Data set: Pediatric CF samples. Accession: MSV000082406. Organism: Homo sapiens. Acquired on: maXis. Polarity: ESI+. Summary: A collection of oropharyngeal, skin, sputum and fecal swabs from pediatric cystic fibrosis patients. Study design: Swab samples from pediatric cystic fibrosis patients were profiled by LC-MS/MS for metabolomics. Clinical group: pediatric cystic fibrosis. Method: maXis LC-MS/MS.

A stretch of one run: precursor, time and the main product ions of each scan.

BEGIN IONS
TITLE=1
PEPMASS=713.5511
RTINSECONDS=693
199.148 8
227.204 16
228.201 10
233.070 19
303.223 7
309.269 12
367.365 7
401.224 14
403.245 15
427.204 21
428.214 8
429.256 9
585.432 9
643.466 16
644.464 13
695.220 8
711.476 11
713.549 100
END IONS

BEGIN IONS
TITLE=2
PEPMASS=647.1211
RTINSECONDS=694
117.091 16
175.129 9
233.177 15
235.160 7
283.262 12
291.212 7
337.103 100
387.234 6
389.251 20
409.262 7
445.272 7
447.293 15
503.317 9
505.329 20
563.377 11
621.419 12
643.481 8
645.493 19
END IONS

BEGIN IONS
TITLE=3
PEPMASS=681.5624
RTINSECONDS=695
283.263 5
284.268 2
337.103 46
338.106 10
361.239 2
365.134 100
366.139 24
367.141 3
401.224 2
678.532 2
679.547 10
681.562 87
END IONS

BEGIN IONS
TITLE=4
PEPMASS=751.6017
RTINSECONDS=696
133.090 11
134.096 10
158.963 10
205.087 10
226.954 31
227.198 52
255.235 10
309.270 19
310.282 13
353.235 11
447.287 17
465.371 12
469.284 21
585.441 11
747.562 17
748.532 10
749.549 14
751.602 100
END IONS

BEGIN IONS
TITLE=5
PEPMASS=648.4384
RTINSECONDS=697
117.092 7
157.122 4
175.132 7
186.123 4
233.178 6
244.161 4
283.263 5
331.207 4
337.103 100
338.104 7
389.255 6
438.289 3
447.294 12
505.333 8
563.376 6
621.415 7
645.495 8
648.442 12
END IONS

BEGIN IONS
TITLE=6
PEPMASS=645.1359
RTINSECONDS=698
115.074 29
117.091 50
157.122 47
175.132 93
186.126 31
233.173 100
273.187 30
291.218 26
371.241 23
387.236 23
389.253 60
429.280 24
447.295 98
505.329 67
563.377 40
564.385 26
621.418 56
643.496 48
END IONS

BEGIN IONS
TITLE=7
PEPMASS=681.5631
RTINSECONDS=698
283.262 6
284.265 5
285.271 2
337.105 35
338.109 5
339.110 2
343.184 2
343.227 2
345.246 2
365.135 71
366.139 20
366.200 2
367.140 6
370.205 2
549.413 6
550.418 2
679.546 4
681.564 100
END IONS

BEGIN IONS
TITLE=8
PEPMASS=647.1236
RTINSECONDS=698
115.075 20
117.091 35
175.131 30
233.173 21
244.163 25
291.214 18
337.103 100
389.251 40
409.273 16
447.291 39
448.293 17
467.312 16
503.322 15
505.334 19
506.332 17
563.381 40
621.415 29
645.468 16
END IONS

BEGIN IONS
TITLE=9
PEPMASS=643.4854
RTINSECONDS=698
99.081 23
115.074 23
117.092 63
157.121 37
175.134 100
186.123 29
233.175 64
244.165 41
251.188 26
291.215 39
389.249 44
447.292 52
448.297 31
505.334 66
563.375 51
621.417 39
622.428 40
643.485 49
END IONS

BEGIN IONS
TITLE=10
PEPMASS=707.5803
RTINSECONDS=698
141.101 3
149.094 3
175.148 4
184.102 3
227.199 36
228.206 6
256.233 3
271.224 4
311.282 6
361.196 3
365.136 100
366.137 19
367.141 7
525.355 3
638.492 4
704.552 3
705.515 5
707.582 64
END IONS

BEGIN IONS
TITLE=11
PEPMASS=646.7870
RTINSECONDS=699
117.092 51
175.132 47
215.136 20
233.175 44
273.187 21
291.217 38
337.101 100
351.225 18
389.251 67
409.264 20
438.287 32
445.277 20
447.293 53
467.305 22
505.336 48
525.354 18
563.375 51
621.421 51
END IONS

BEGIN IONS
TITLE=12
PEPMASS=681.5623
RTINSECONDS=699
279.161 2
283.264 6
284.263 6
337.104 34
338.108 8
345.238 2
365.136 81
366.139 18
367.138 2
401.222 3
549.403 3
678.516 2
679.561 3
681.563 100
END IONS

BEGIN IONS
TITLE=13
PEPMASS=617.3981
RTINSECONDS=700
89.066 2
133.083 2
149.092 2
227.200 100
228.203 4
283.260 3
305.172 6
306.173 2
309.278 25
310.280 9
378.267 3
549.414 9
550.413 4
615.453 2
END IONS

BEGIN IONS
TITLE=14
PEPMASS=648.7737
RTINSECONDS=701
175.132 9
233.175 7
273.187 4
291.215 5
337.104 100
338.108 15
380.242 5
389.248 9
409.262 5
438.287 5
447.290 12
467.307 5
496.324 6
505.333 11
563.376 14
621.419 7
622.423 5
648.774 22
END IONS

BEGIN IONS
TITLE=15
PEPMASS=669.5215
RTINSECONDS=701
325.194 8
327.196 7
337.106 8
359.184 6
365.135 15
383.237 6
385.236 58
386.233 13
387.213 6
387.254 8
389.258 10
413.301 7
599.471 16
648.104 20
648.773 11
666.561 7
667.496 14
669.520 100
END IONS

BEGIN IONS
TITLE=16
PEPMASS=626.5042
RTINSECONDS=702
145.104 4
153.089 5
165.089 7
183.105 7
195.098 12
209.113 3
228.204 6
277.178 19
295.181 7
296.200 3
307.265 3
317.174 38
318.175 9
325.277 5
339.190 3
345.206 4
369.237 4
626.500 100
END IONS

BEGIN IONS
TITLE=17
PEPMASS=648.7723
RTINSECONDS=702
117.092 6
175.130 6
186.123 7
215.144 7
233.173 9
283.265 5
337.103 100
338.107 13
351.217 7
389.250 12
409.270 7
438.283 7
447.293 17
505.332 8
563.376 10
621.415 9
622.423 5
648.771 16
END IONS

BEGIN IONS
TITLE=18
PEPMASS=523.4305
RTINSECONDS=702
92.059 6
133.090 5
147.120 5
158.966 8
175.112 4
177.127 7
191.079 6
205.080 5
227.201 5
228.210 7
250.265 8
283.181 6
316.841 5
323.256 4
368.182 4
523.434 100
END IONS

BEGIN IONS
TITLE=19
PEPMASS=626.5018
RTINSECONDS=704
125.100 4
167.103 6
183.102 8
195.099 7
277.181 5
295.189 4
317.173 37
318.179 5
325.201 5
343.184 5
345.199 4
353.261 6
395.392 4
471.389 4
623.470 6
623.512 8
624.458 9
626.503 100
END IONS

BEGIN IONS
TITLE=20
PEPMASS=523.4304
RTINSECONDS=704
128.115 6
131.081 5
158.960 4
177.127 4
199.172 6
229.201 4
235.090 4
250.252 4
251.252 5
265.145 5
282.277 6
298.340 5
337.115 4
458.351 4
461.378 4
521.413 8
523.431 100
END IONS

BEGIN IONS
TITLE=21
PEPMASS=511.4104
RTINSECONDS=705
132.090 10
135.078 6
147.114 5
175.095 6
227.138 100
228.144 14
228.235 6
240.267 5
256.266 15
284.273 7
289.177 6
291.144 6
307.260 11
308.251 6
367.145 5
411.365 12
422.469 12
445.229 6
END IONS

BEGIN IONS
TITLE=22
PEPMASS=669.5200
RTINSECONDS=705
124.079 5
227.201 6
309.276 5
325.203 9
326.188 5
327.199 7
365.133 28
366.179 5
385.234 61
386.235 6
387.246 10
648.112 5
648.448 8
648.769 10
665.544 7
666.564 8
667.539 9
669.522 100
END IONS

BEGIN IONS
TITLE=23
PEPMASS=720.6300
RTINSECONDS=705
157.127 5
159.106 5
227.197 21
241.210 7
255.229 6
283.262 100
284.265 17
293.166 5
307.263 6
308.278 5
310.280 5
325.271 11
337.105 7
389.256 5
405.438 5
637.466 5
717.532 11
718.526 10
END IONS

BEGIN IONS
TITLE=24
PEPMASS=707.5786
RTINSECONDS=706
125.096 3
184.100 3
213.109 3
243.098 3
268.270 3
274.159 3
309.287 3
310.290 4
365.134 100
366.137 21
367.152 4
573.471 3
576.485 3
637.474 16
638.482 7
704.509 3
705.547 5
707.579 56
END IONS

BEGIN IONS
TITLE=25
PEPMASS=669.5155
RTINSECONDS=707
179.136 9
181.119 10
228.202 12
243.175 10
261.111 11
263.124 13
281.134 15
325.196 25
333.175 9
365.139 49
379.737 9
385.234 70
386.233 42
387.246 19
648.439 13
667.516 9
667.547 12
669.513 100
END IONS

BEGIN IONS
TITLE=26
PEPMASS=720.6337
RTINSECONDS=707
110.108 4
113.062 5
133.081 7
175.111 4
227.194 6
228.203 8
281.226 5
283.263 100
284.264 22
307.258 6
325.284 8
389.250 5
411.370 5
443.259 6
717.526 13
718.530 10
718.599 6
720.625 5
END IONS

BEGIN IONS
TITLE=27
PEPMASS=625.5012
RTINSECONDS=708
107.084 6
135.084 5
139.078 5
179.109 8
181.125 6
183.097 5
195.108 6
229.207 4
259.168 7
313.281 5
317.166 10
329.219 9
472.372 5
495.321 5
554.386 4
587.249 5
623.521 12
625.502 100
END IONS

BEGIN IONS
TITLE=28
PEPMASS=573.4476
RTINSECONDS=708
134.093 2
151.101 2
227.200 100
233.020 2
233.114 11
234.118 3
261.109 4
261.144 4
269.249 2
283.264 15
284.262 2
337.099 9
573.453 18
END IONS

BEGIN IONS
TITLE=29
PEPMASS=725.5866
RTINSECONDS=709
109.067 7
141.090 7
150.106 7
167.109 7
177.107 8
227.200 22
228.200 11
283.267 27
284.264 39
311.216 7
331.262 8
386.290 7
403.239 8
414.232 8
621.412 7
722.587 10
723.569 43
725.589 100
END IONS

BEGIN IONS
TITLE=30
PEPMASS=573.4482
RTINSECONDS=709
227.200 100
228.205 4
233.114 7
252.147 2
255.231 4
261.141 4
263.158 3
270.278 2
283.261 18
284.265 2
291.193 10
337.100 6
365.136 4
573.456 7
END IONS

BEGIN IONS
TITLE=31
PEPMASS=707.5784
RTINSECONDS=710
133.104 5
167.105 3
185.131 3
213.167 3
262.250 4
284.264 3
309.275 6
310.278 10
311.294 3
365.135 100
366.136 18
367.264 4
427.214 3
637.479 7
638.485 3
704.556 3
705.515 4
707.578 83
END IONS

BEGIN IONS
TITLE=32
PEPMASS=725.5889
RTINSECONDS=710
119.088 15
171.035 8
208.140 12
227.200 17
231.212 8
261.108 10
283.258 35
284.271 18
339.104 9
357.207 9
385.234 13
397.376 13
469.295 11
470.284 12
721.587 13
722.602 12
723.578 61
725.580 100
END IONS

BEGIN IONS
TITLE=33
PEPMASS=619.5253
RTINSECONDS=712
99.046 7
121.101 3
177.111 3
186.119 3
193.116 3
225.071 3
227.199 67
228.205 7
229.206 3
241.213 4
288.146 4
305.172 15
306.173 3
361.151 4
467.291 3
617.337 3
617.460 11
619.523 100
END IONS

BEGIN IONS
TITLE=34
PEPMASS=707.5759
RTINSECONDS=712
135.121 4
145.096 3
239.190 3
243.099 3
254.167 3
310.278 8
325.219 3
341.201 4
365.135 100
366.136 26
367.142 4
401.229 4
427.208 5
531.675 3
637.478 8
705.494 3
705.533 5
707.576 63
END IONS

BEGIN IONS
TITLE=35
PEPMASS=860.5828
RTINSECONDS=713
117.089 7
175.135 11
176.131 9
233.171 7
254.180 6
279.166 7
365.142 8
400.953 7
496.322 10
792.593 100
793.596 41
794.589 8
795.540 6
795.573 6
853.584 7
857.607 13
858.646 9
860.576 7
END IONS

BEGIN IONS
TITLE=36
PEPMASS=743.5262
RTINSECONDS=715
117.092 100
157.121 41
175.135 28
186.124 44
233.177 40
309.280 47
329.190 20
389.249 30
409.262 31
447.296 31
467.309 26
505.334 27
621.418 27
679.454 36
737.500 26
738.492 17
740.586 31
741.582 69
END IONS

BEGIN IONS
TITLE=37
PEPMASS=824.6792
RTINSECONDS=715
133.090 9
133.103 11
145.094 6
178.118 6
191.113 6
247.221 6
255.231 100
256.239 11
315.284 7
345.247 6
366.322 5
387.306 5
451.352 7
456.306 5
550.436 8
757.571 9
821.656 7
824.682 19
END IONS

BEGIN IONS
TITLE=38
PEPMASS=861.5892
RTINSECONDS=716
104.067 11
157.123 12
163.077 13
215.185 11
233.174 20
297.238 11
350.718 12
447.295 12
662.605 13
679.454 15
680.464 11
792.599 100
793.596 48
794.605 34
797.556 12
853.589 19
859.658 18
861.599 22
END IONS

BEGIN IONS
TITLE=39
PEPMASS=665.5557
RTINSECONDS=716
115.078 5
117.094 5
183.102 6
184.105 4
197.117 4
209.113 5
215.144 5
233.173 7
267.159 9
291.210 4
363.250 12
365.135 12
385.232 6
408.253 5
505.337 5
663.479 24
663.553 100
665.563 9
END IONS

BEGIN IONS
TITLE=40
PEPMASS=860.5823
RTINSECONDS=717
99.080 13
149.131 15
157.121 10
186.123 18
199.151 9
217.185 11
233.181 9
331.232 9
467.307 11
495.325 10
621.420 10
662.603 11
663.602 11
792.596 100
793.600 44
794.612 17
854.594 11
857.618 11
END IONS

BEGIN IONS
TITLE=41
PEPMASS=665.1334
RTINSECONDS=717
115.075 5
209.116 7
233.175 9
291.212 9
325.197 5
327.227 4
363.249 4
365.134 11
389.252 4
445.284 7
446.282 4
447.284 4
505.342 4
561.349 4
563.379 12
619.392 7
663.481 22
663.550 100
END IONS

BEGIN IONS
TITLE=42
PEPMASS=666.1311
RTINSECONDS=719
99.085 7
117.090 9
175.128 12
325.195 19
349.252 10
363.250 7
365.140 12
387.232 7
389.248 8
438.276 9
447.293 15
563.380 8
619.406 10
621.417 9
663.482 22
663.551 100
664.475 8
664.551 56
END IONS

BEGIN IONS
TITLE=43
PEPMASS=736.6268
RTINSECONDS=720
113.137 8
139.119 10
175.131 21
184.069 27
255.230 100
256.235 16
283.260 57
284.264 13
297.281 30
311.300 9
337.102 12
365.233 9
411.360 16
466.303 8
732.561 8
733.560 14
734.546 13
734.611 11
END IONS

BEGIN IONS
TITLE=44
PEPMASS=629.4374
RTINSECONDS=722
151.111 4
243.216 4
263.130 2
283.261 100
284.265 10
307.258 4
317.174 5
319.186 42
320.190 11
343.226 14
344.221 5
345.210 5
447.291 2
471.376 3
561.448 16
562.448 12
626.476 3
627.502 5
END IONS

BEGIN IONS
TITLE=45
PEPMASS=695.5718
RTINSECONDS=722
158.967 9
171.000 9
180.113 9
201.161 14
223.129 12
233.022 9
255.232 12
267.155 13
271.153 12
365.137 9
366.133 10
411.246 17
511.281 12
561.444 32
692.158 14
693.559 16
693.597 15
695.579 100
END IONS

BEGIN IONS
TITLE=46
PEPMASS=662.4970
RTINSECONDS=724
99.080 26
117.092 87
166.129 24
175.136 63
233.175 59
273.198 25
291.212 26
302.206 24
309.277 100
310.280 78
331.207 25
389.252 44
445.286 28
447.291 85
505.336 82
563.377 43
621.416 42
659.511 34
END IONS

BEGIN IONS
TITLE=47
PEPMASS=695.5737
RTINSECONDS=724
97.099 9
147.118 9
191.171 8
207.138 14
229.197 10
251.116 10
255.230 43
256.236 26
283.264 16
283.301 9
385.241 10
506.658 9
561.446 24
562.460 12
625.412 9
692.581 18
693.563 10
695.572 100
END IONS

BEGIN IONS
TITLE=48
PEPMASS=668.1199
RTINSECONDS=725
115.076 25
117.090 36
175.133 42
325.197 23
365.134 62
389.248 43
409.262 29
438.286 25
447.292 42
467.308 30
505.325 24
506.340 28
563.373 38
621.424 34
664.553 40
665.545 54
666.539 27
668.124 100
END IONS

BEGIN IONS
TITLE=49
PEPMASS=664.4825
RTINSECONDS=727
115.074 24
117.090 53
157.123 24
175.133 100
186.124 29
233.174 53
244.164 24
291.215 29
313.197 28
380.242 19
389.248 47
409.261 23
438.288 24
445.276 24
447.287 49
505.332 53
563.371 35
621.410 29
END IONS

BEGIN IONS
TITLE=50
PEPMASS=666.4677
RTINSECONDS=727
117.092 29
175.131 34
186.120 17
233.173 29
291.216 15
325.195 20
331.209 16
365.134 21
389.250 32
409.268 15
445.281 13
447.292 48
505.335 31
561.359 14
563.377 37
621.422 27
663.553 100
664.550 45
END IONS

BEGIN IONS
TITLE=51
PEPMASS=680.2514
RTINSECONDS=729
95.085 2
244.100 2
283.261 13
284.267 2
337.104 44
338.105 10
365.134 100
366.140 22
367.138 4
397.274 7
438.287 3
678.586 2
END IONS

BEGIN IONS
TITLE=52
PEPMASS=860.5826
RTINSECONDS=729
123.116 6
157.120 7
175.131 11
233.170 15
291.215 7
307.262 6
337.110 8
505.322 8
525.346 7
549.483 7
679.457 15
693.570 7
738.503 7
792.597 100
793.593 49
793.669 6
857.653 16
858.665 6
END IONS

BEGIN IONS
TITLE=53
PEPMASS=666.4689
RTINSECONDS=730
117.092 58
157.123 29
175.133 56
186.124 54
215.144 26
233.175 58
389.249 52
409.262 26
438.282 27
447.290 68
467.313 31
496.331 30
505.335 58
563.373 44
621.416 31
622.417 30
663.551 100
664.551 71
END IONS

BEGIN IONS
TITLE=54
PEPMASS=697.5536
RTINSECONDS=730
145.098 6
239.168 7
257.257 7
277.144 8
283.261 7
284.269 8
327.221 9
357.234 6
387.251 8
411.246 13
413.299 8
415.273 6
561.450 9
631.474 8
632.449 8
695.576 37
695.735 7
697.562 100
END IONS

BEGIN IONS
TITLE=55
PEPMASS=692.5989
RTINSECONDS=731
107.083 10
112.085 9
245.184 9
255.231 100
256.234 23
283.262 66
284.266 29
297.276 26
311.291 14
329.250 13
377.229 11
467.295 9
631.463 12
667.451 27
667.784 15
668.495 16
689.531 26
692.599 13
END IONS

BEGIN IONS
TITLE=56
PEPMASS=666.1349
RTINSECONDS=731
115.075 19
117.092 40
157.120 20
175.133 54
186.122 51
215.143 21
233.174 50
244.165 20
291.217 20
380.244 18
389.249 41
447.291 64
467.305 34
505.335 76
563.374 45
621.415 46
663.552 100
664.557 73
END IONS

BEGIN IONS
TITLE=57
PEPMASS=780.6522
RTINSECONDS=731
117.092 7
125.132 3
133.086 7
155.109 4
173.164 3
177.112 4
195.136 3
227.201 3
255.231 100
256.235 14
283.267 9
284.263 4
299.264 4
431.346 3
495.344 4
777.644 4
778.619 4
780.661 15
END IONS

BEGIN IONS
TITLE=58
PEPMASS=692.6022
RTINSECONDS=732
157.129 9
255.229 100
256.230 21
257.234 9
283.262 72
297.276 36
409.779 12
435.278 9
474.298 9
493.990 9
555.426 9
667.447 10
667.794 10
668.125 11
668.450 11
689.517 10
690.512 12
690.558 12
END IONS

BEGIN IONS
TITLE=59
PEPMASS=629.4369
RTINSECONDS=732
162.105 3
179.178 3
196.130 4
233.070 3
283.185 3
283.263 100
284.265 8
319.190 8
343.224 6
345.205 3
345.236 7
347.218 3
371.256 3
473.435 4
559.296 3
561.453 21
562.452 7
563.453 4
END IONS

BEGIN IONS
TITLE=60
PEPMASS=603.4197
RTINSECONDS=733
109.102 6
133.084 7
177.112 7
196.123 7
208.149 7
255.239 6
261.146 26
275.156 6
283.273 17
285.243 6
289.176 14
290.187 6
295.263 7
303.193 6
365.143 22
366.138 7
535.431 100
536.437 39
END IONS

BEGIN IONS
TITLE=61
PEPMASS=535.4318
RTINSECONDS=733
81.073 11
127.078 17
135.123 9
159.114 15
161.097 9
183.159 10
201.156 12
227.199 100
228.192 11
229.210 12
257.210 12
258.248 12
262.246 10
275.196 11
381.161 12
532.358 12
532.477 9
535.429 33
END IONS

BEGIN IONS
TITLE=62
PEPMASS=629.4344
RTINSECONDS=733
134.104 4
179.098 4
183.100 4
233.073 7
241.213 5
283.261 100
284.268 12
308.260 6
309.274 3
319.194 7
343.227 4
345.239 9
356.065 3
365.134 4
561.448 55
562.448 13
563.451 4
627.522 3
END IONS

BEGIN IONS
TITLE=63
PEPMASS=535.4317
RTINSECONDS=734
199.170 16
219.169 15
227.200 100
228.197 17
257.203 17
282.281 14
285.244 10
308.156 9
315.288 14
533.333 9
535.433 40
END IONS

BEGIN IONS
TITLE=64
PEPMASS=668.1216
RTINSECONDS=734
117.092 27
175.133 35
186.123 38
197.116 23
233.173 49
365.136 43
380.242 23
389.251 33
447.292 66
467.306 34
505.338 50
525.352 26
535.425 44
563.380 52
621.419 49
622.417 29
664.560 33
668.127 100
END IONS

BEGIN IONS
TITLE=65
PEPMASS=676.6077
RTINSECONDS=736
109.100 3
227.197 12
228.206 5
255.229 23
256.231 6
283.261 31
284.260 4
335.188 3
337.103 59
338.104 6
365.135 100
366.139 12
389.250 5
452.279 3
535.435 4
673.507 5
674.518 4
674.560 3
END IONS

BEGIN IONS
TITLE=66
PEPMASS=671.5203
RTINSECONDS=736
151.109 14
281.141 14
295.188 9
309.280 30
385.231 11
387.249 100
388.253 17
413.264 11
535.429 42
536.433 19
582.384 9
667.443 13
667.778 52
668.117 95
668.450 66
668.785 47
669.131 9
671.518 55
END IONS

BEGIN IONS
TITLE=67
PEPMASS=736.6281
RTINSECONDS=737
177.108 2
184.072 2
255.230 100
256.233 20
257.238 3
283.260 12
284.266 4
297.278 10
299.261 2
327.224 2
453.289 2
733.574 3
736.636 5
END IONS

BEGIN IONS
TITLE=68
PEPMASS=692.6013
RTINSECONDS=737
97.101 5
115.040 4
133.092 4
255.230 100
255.291 4
256.233 25
283.262 30
284.280 4
297.276 7
298.282 4
390.228 4
404.253 4
411.252 4
561.444 8
667.776 4
689.460 4
689.520 7
690.547 7
END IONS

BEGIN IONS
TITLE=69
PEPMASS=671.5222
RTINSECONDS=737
175.129 9
235.134 18
281.145 8
309.278 17
333.171 8
366.136 9
387.248 100
388.254 34
389.232 10
535.428 20
667.444 23
667.784 52
668.122 54
668.448 50
668.791 25
669.128 20
669.529 8
671.520 70
END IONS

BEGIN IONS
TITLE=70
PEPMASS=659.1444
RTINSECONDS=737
115.077 14
117.091 32
157.125 13
173.118 13
175.132 44
233.174 32
234.174 9
244.165 8
273.183 9
291.215 10
309.277 100
310.278 24
390.261 7
447.288 18
505.327 9
621.424 11
657.474 7
657.515 17
END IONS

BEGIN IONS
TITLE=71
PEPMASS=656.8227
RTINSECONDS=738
117.091 18
175.132 25
233.174 23
234.177 8
273.179 8
309.278 100
310.281 15
339.110 13
339.286 9
369.234 8
389.249 11
447.288 10
505.339 11
587.466 12
619.400 7
621.407 10
653.530 31
654.515 21
END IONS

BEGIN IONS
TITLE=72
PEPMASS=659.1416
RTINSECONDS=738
108.086 16
115.076 10
117.092 20
157.124 12
175.133 28
186.124 11
195.147 9
215.138 9
233.173 32
291.217 16
309.278 100
310.282 27
389.248 12
447.292 13
487.323 9
505.346 11
621.420 9
657.516 17
END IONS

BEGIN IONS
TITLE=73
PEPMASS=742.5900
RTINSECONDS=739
127.131 7
158.963 8
175.136 8
177.114 9
213.224 8
233.083 8
307.264 10
309.291 7
313.229 8
341.258 8
351.727 9
430.273 11
458.255 8
467.806 9
675.499 11
739.597 32
740.609 29
742.592 100
END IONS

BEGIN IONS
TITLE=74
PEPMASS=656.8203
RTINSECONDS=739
117.091 19
157.123 18
186.125 13
233.171 11
273.201 11
309.277 100
310.279 17
331.201 9
337.105 13
339.111 11
389.251 17
447.289 9
563.369 13
564.385 8
587.463 30
588.467 18
653.533 19
654.538 22
END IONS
